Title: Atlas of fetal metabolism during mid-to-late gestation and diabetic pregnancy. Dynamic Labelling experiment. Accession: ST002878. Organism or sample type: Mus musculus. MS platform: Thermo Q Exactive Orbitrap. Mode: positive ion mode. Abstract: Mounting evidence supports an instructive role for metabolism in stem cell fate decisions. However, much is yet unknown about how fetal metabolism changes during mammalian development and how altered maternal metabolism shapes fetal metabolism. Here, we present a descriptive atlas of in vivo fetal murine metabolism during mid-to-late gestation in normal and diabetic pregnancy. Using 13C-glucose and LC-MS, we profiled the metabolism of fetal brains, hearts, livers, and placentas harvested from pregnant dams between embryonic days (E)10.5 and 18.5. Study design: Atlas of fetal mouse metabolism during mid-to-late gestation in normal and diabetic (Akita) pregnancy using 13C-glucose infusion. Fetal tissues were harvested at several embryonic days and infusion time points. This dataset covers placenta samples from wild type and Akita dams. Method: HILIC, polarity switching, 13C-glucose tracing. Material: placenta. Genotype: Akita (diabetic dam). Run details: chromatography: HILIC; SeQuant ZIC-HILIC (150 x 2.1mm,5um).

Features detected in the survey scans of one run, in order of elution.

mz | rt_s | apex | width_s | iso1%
211.068 | 259 | 1.3e4 | 27 | -
113.118 | 259 | 9.6e3 | 39 | -
405.198 | 262 | 4.4e4 | 16 | -
250.079 | 262 | 3.5e4 | 16 | -
174.112 | 262 | 3.1e4 | 9 | -
113.000 | 265 | 6.4e4 | 19 | -
219.169 | 265 | 3.7e4 | 13 | -
179.089 | 265 | 1.9e4 | 23 | -
111.055 | 265 | 1.6e4 | 143 | -
84.080 | 268 | 3.2e4 | 13 | -
194.047 | 268 | 2.3e4 | 23 | -
194.022 | 271 | 8.4e4 | 13 | -
152.054 | 271 | 6.1e4 | 13 | -
100.111 | 271 | 5.6e4 | 13 | -
204.154 | 275 | 7.2e4 | 22 | -
102.055 | 275 | 6.8e4 | 42 | -
85.025 | 278 | 6.9e4 | 12 | -
179.004 | 278 | 5.9e4 | 16 | -
112.114 | 281 | 5.3e4 | 28 | -
365.226 | 290 | 6.1e4 | 18 | -
234.917 | 302 | 7.9e4 | 16 | -
274.909 | 302 | 7.0e4 | 16 | -
245.185 | 305 | 8.0e4 | 23 | -
95.086 | 305 | 7.4e4 | 36 | -
338.340 | 305 | 3.8e4 | 56 | -
168.945 | 305 | 3.4e4 | 17 | -
405.198 | 305 | 2.2e4 | 56 | 17
88.076 | 308 | 8.2e4 | 16 | -
204.086 | 308 | 7.2e4 | 24 | -
186.075 | 308 | 4.0e4 | 20 | -
144.982 | 308 | 3.8e4 | 27 | -
294.180 | 308 | 3.7e4 | 13 | -
174.112 | 308 | 2.8e4 | 13 | -
130.159 | 308 | 2.6e4 | 53 | -
243.108 | 308 | 2.3e4 | 20 | -
125.107 | 308 | 1.9e4 | 50 | -
166.974 | 308 | 1.9e4 | 17 | -
112.108 | 308 | 1.9e4 | 10 | -
107.070 | 308 | 1.8e4 | 53 | -
114.119 | 308 | 1.2e4 | 50 | -
